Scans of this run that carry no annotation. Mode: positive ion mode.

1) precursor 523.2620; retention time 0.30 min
strong (>30%): 155.0707 173.0801 217.1072 389.1785 433.2066 477.2333 523.2645
medium (5-30%): 101.0597 111.0446 208.1007 261.1314 316.1504 323.1651 327.1464 345.1514 371.1673 411.1802 419.7112 424.2014 441.7188 450.7303 477.2735 496.7405 505.7340 514.7518
weak (<5%): 129.0583 397.6983 451.2266

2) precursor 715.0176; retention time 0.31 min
strong (>30%): 155.0707 173.0805 217.1056 389.1801 433.2089 477.2297 649.3123 715.0188
medium (5-30%): 208.1011 261.1346 309.1281 316.1528 327.1338 340.0466 345.1512 371.1688 415.1987 424.1953 434.2063 450.2298 478.2332 501.0552 605.2763 650.3126 693.3115 693.3466 703.6719 709.6770

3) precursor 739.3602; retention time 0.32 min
strong (>30%): 217.1070 433.2057 739.3585
medium (5-30%): 155.0703 173.0816 345.1533 389.1808 477.2324 561.2490 605.2853 649.3021 693.3330 721.8510 730.8422
weak (<5%): 111.0438 261.1369 316.1493 371.1712 424.2004 434.2033 450.2373 549.7693 635.8039 650.3146 657.8179 666.3318 666.8190 694.3444

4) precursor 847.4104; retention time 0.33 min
strong (>30%): 433.2047 847.4106
medium (5-30%): 155.0696 173.0805 217.1071 261.1331 389.1799 477.2327 561.2535 605.2797 649.3051 693.3352 821.3743 829.8896
weak (<5%): 316.1525 327.1436 345.1568 424.2033 434.2107 650.3070 662.6166 694.3388 743.8547 765.8574 777.3524 830.3977 838.8965 844.7159

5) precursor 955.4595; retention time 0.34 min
strong (>30%): 955.4554
medium (5-30%): 155.0695 217.1074 389.1804 433.2068 649.3087 865.4045
weak (<5%): 173.0801 261.1343 345.1496 434.2104 477.2296 561.2569 605.2708 650.3091 693.3356 694.3339 765.8878 777.3614 821.3630 866.4039 909.4185 909.4662 937.9436 938.3557 938.4216 946.9346 952.3823

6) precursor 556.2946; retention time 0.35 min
strong (>30%): 433.2017 539.2696 556.2867
medium (5-30%): 155.0709 173.0799 186.9946 217.1064 261.1316 268.9976 323.1696 371.2261 433.0027 477.2288 515.0035
weak (<5%): 104.9922 111.0442 133.0840 199.0971 345.1576 350.9964 389.1640 389.1886 496.0059 503.2383 516.0133 521.2488 539.4104 554.4612

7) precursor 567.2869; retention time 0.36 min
strong (>30%): 567.2809
medium (5-30%): 155.0718 173.0808 217.1065 433.2043 452.1667 455.1868 477.2271 532.2475 549.7694 558.7753
weak (<5%): 111.0482 208.0990 232.0945 261.1282 269.0062 284.9717 344.9921 345.1519 389.1642 389.1923 403.0453 403.0999 424.1975 441.7132 469.2418 484.9377 543.2618

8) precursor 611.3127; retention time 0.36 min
strong (>30%): 611.3100
medium (5-30%): 155.0676 173.0825 217.1050 261.1346 298.9958 389.1758 433.2069 539.2755
weak (<5%): 111.0422 186.9966 268.9964 283.0300 365.0363 387.1220 424.2089 433.2310 469.1730 477.2290 529.0425 532.2530 551.0897 581.1566 602.7901 602.8003 605.2891 609.2911 609.3642

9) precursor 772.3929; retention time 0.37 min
strong (>30%): 649.3032 772.3897
medium (5-30%): 217.1075 261.1332 433.2078 477.2291 755.3646
weak (<5%): 155.0738 173.0795 265.1049 323.1581 323.1797 345.1625 389.1774 539.2562 539.2892 596.3068 605.2770 693.3131 693.3414 710.2181 712.2639 719.3174 737.3277 742.3172 755.2612 755.3398 764.3630

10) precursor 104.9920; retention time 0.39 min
strong (>30%): 64.0159 104.9893
weak (<5%): 59.0665 60.0812 61.0791 61.0868 77.0351

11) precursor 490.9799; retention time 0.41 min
strong (>30%): 490.9790
medium (5-30%): 171.0681 379.0153 381.0092
weak (<5%): 121.0767 135.0915 172.9767 173.0648 189.0793 251.0365 269.0440 271.0407 409.1611 489.4134

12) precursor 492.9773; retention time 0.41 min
strong (>30%): 492.9767
medium (5-30%): 171.0682 173.0659 381.0114 383.0087
weak (<5%): 121.0762 189.0809 251.0341 253.0318 269.0445 271.0438 379.0081

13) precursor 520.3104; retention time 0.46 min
strong (>30%): 88.1140 520.3085
weak (<5%): 99.0424 116.1063 134.0768 134.1152 140.1475 144.1669 149.0600 293.0968 323.0371 387.1878 399.9866 409.1619 460.2507 485.3051 503.1127 503.3112

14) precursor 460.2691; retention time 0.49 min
strong (>30%): 460.2692
medium (5-30%): 74.0983 119.0857 387.1761 415.2087
weak (<5%): 69.0367 74.0656 105.0693 121.0633 129.0551 135.0821 147.0643 263.1008 267.1245 281.1336 281.1452

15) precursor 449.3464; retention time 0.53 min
strong (>30%): 449.3486
medium (5-30%): 74.0987 376.2600
weak (<5%): 302.1939 432.1932

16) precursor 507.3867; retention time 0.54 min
strong (>30%): 132.1395 507.3930
medium (5-30%): 86.0991 425.1242 490.1718
weak (<5%): 115.0950 132.1103 132.1633 447.2250 472.3390 490.2541 490.2932 490.3228 490.3525 490.3713

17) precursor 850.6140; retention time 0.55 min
strong (>30%): 475.3649
medium (5-30%): 376.2603 850.6155
weak (<5%): 577.5151 790.4596

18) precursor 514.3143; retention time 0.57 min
strong (>30%): 514.3183
medium (5-30%): 100.1135 119.0867 415.2133
weak (<5%): 55.0575 83.0874 135.0818 281.1388 295.1190 397.2045 512.6876

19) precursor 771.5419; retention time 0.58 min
strong (>30%): 376.2618 377.2624 378.2660 379.2692 394.2910 395.2929 771.5477
medium (5-30%): 393.2876 396.2972 754.5205
weak (<5%): 209.1307 376.0670 394.0383 398.2376 583.3491 753.5087

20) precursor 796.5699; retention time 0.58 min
strong (>30%): 409.1621 410.1675 421.3189
medium (5-30%): 376.2611 796.5715

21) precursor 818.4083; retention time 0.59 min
strong (>30%): 415.2148 432.2411 818.4140
medium (5-30%): 119.0871 281.1436 387.1815 404.2094
weak (<5%): 105.0713 135.0822 267.1252 295.1164 397.2038 413.8994

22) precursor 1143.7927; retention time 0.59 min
strong (>30%): 376.2610 393.2878 751.5124 768.5399
medium (5-30%): 1143.7947

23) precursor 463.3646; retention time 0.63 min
strong (>30%): 88.1140 463.3644
medium (5-30%): 376.2603

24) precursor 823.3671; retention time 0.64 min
strong (>30%): 437.1945
medium (5-30%): 409.1631 823.3647

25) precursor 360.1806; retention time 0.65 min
strong (>30%): 360.1827
medium (5-30%): 105.0350 163.0769 299.9965 325.2021 325.2317 342.2119 343.1577 343.2155
weak (<5%): 87.0454 88.1144 123.1154 149.0560 149.0654 153.0892 214.9526 222.1462 277.1551 278.1829 325.1265 325.2759 343.0897 343.1049 343.2334

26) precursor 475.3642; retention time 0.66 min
strong (>30%): 376.2596 475.3638
medium (5-30%): 100.1137
weak (<5%): 59.0637 119.0881 209.1293 293.1883 302.1865 415.2089 416.2130

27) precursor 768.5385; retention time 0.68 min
strong (>30%): 376.2598 393.2866
medium (5-30%): 751.5093 768.5375

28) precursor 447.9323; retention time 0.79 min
strong (>30%): 430.8875
medium (5-30%): 98.9853 208.9533 210.9501 318.9223 320.9194

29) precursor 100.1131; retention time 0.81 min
strong (>30%): 55.0575 83.0876 100.1146
weak (<5%): 53.0438 58.0703

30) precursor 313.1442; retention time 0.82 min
strong (>30%): 91.0558 149.0235 205.0870 313.1473
medium (5-30%): 121.0295 145.1038 239.0802 295.2220 296.1929
weak (<5%): 91.0803 137.0550 161.1290 193.0981 195.0476 239.1086 254.1370

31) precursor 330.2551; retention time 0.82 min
strong (>30%): 149.0236 313.1453 330.2562
medium (5-30%): 91.0558 100.0778 205.0870 254.2468
weak (<5%): 57.0707 65.0425 70.0681 84.0863 88.1131 98.9850 100.1150 102.1308 117.0565 125.0553 126.0984 165.1364 174.9913 183.1047 239.0761 254.0043 281.2118 289.1976 295.2211 313.2094 313.2606

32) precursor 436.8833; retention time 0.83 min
strong (>30%): 436.8815
medium (5-30%): 98.9857 208.9490 210.9535 212.9512 214.9591 256.9646 308.1964 322.9138 324.9142 324.9291 326.9167 374.2363 392.2552
weak (<5%): 76.9996 137.0046 210.9721 224.1407 256.9822 303.1046 304.8936 326.9362

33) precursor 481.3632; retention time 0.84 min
strong (>30%): 481.3672
medium (5-30%): 88.1138 89.1185
weak (<5%): 59.0605 308.2979 309.3029 361.0897 393.2491 394.2593 421.1132 421.2044

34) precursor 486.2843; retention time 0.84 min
strong (>30%): 486.2888
medium (5-30%): 88.1149 100.1139
weak (<5%): 83.0871 105.0642 267.1263 468.3634 469.3266 484.7638

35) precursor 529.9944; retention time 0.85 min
strong (>30%): 100.1135
medium (5-30%): 83.0873 102.1267 513.2273
weak (<5%): 55.0566 409.9202 512.2228 513.2519

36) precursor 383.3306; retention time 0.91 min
strong (>30%): 383.3329
medium (5-30%): 322.9903
weak (<5%): 59.0679 81.0728 84.0783 86.0320 88.1140 88.1208 91.0550 112.9275 130.9308 154.9298 172.9690 185.1283 201.1253 229.1524 262.9755 271.1531 282.1693 296.1955 296.2209 323.2325 324.1847 366.2292

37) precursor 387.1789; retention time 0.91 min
strong (>30%): 88.1121 173.1265 288.2591 327.0755 370.1236 387.1772
medium (5-30%): 59.0618 89.1213 105.0682 105.0741 215.1324 220.9679 304.1352 327.1023
weak (<5%): 77.0440 89.1147 131.0793

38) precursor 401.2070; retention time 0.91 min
strong (>30%): 59.0633 401.2057
medium (5-30%): 88.1143 89.1167 296.9552 341.0971 383.2951
weak (<5%): 59.0849 102.1340 177.1270 214.9606 240.1394 258.0935 265.2739 272.1526 280.9337 341.1127 382.8771

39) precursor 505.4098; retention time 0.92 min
strong (>30%): 505.4110
medium (5-30%): 88.1134 408.3429 425.3761
weak (<5%): 105.0732 418.3207 425.3561

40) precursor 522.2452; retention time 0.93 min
strong (>30%): 505.2217
medium (5-30%): 88.1147 105.0721 119.0501 265.1007 337.2741 337.2901 385.1687
weak (<5%): 69.0369 85.0315 100.1143 111.0448 129.0535 215.1060 223.1099 230.2551 263.2411 325.1066 367.1509 399.1360 399.1572 421.2507 481.3374 481.3582 487.2239 505.3397

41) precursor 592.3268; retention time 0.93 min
strong (>30%): 512.4107 592.3288
medium (5-30%): 88.1130 495.3802 495.3991 532.1488
weak (<5%): 88.0767 89.0636 177.1107 230.2490 365.1424 371.1630 421.2188 486.1646 488.1362 530.2493 534.1777

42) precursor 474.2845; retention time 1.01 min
strong (>30%): 88.1146 457.2564 474.2847
medium (5-30%): 59.0638 119.0849 161.1318 216.1197 439.2935 439.3330 457.3349
weak (<5%): 104.1224 133.0823 135.0794 377.3378 457.2232

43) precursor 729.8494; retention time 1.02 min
strong (>30%): 712.8245
medium (5-30%): 172.9754 282.9465 284.9410 392.9193 394.9031
weak (<5%): 137.0001 172.9957 174.9740 272.2627 274.2938 284.9521 392.9005 394.9152 602.8624 729.8399

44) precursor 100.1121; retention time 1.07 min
strong (>30%): 55.0580 83.0880 100.1154
medium (5-30%): 53.0424
weak (<5%): 53.0500 58.0695

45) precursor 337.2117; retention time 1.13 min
strong (>30%): 59.0639 337.2155
medium (5-30%): 123.0840 216.9484 250.2238 254.1452 279.0889
weak (<5%): 59.0916 84.0838 100.0435 154.9301 166.1374 201.0461 210.1567 240.2439 251.1714

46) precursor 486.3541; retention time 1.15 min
strong (>30%): 88.1129 486.3550
weak (<5%): 93.0107 100.1158 105.0701 199.0767 235.0947 299.1560 387.1831 399.2389 399.2582

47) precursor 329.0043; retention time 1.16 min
strong (>30%): 98.9855 174.9918 251.0013 329.0041
medium (5-30%): 88.1140 100.1128 102.1253 176.9895 242.1432 252.9910 253.0089 287.1695 312.1649
weak (<5%): 141.0361 157.0668 270.1453

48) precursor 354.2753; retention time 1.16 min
strong (>30%): 88.1143 354.2739
medium (5-30%): 58.0677 211.1144 252.1632 253.1537 271.9435 293.9418 309.2230 319.2733 337.2286 337.2819
weak (<5%): 75.1020 100.1128 102.1375 157.0995 168.0733 182.1274 210.0882 281.2720 294.2577

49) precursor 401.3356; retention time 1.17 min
strong (>30%): 401.3355
medium (5-30%): 88.1142 89.1168 271.1570 341.0988 384.2760
weak (<5%): 57.0717 59.0619 59.0670 67.0588 81.0688 85.0299 86.0322 145.1013 157.1145 200.0767 201.0772 214.9594 272.1617 299.1601 301.1631 301.1787 339.1552 341.0861 342.2606

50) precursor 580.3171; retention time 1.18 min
strong (>30%): 580.3167
medium (5-30%): 88.1145 302.1453
weak (<5%): 184.0697 301.1310 301.1469 414.9764 474.2077 522.3421

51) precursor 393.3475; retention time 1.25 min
strong (>30%): 376.2562
medium (5-30%): 320.2593 393.3496
weak (<5%): 123.1143 149.0231 209.1249 254.2065 275.1731 292.2057 292.2671 293.1897 302.1918 358.2506

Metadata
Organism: Mus musculus
Material: sciatic nerve
Enos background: +/+
Genotype: db/db
Health: diabetic
Project: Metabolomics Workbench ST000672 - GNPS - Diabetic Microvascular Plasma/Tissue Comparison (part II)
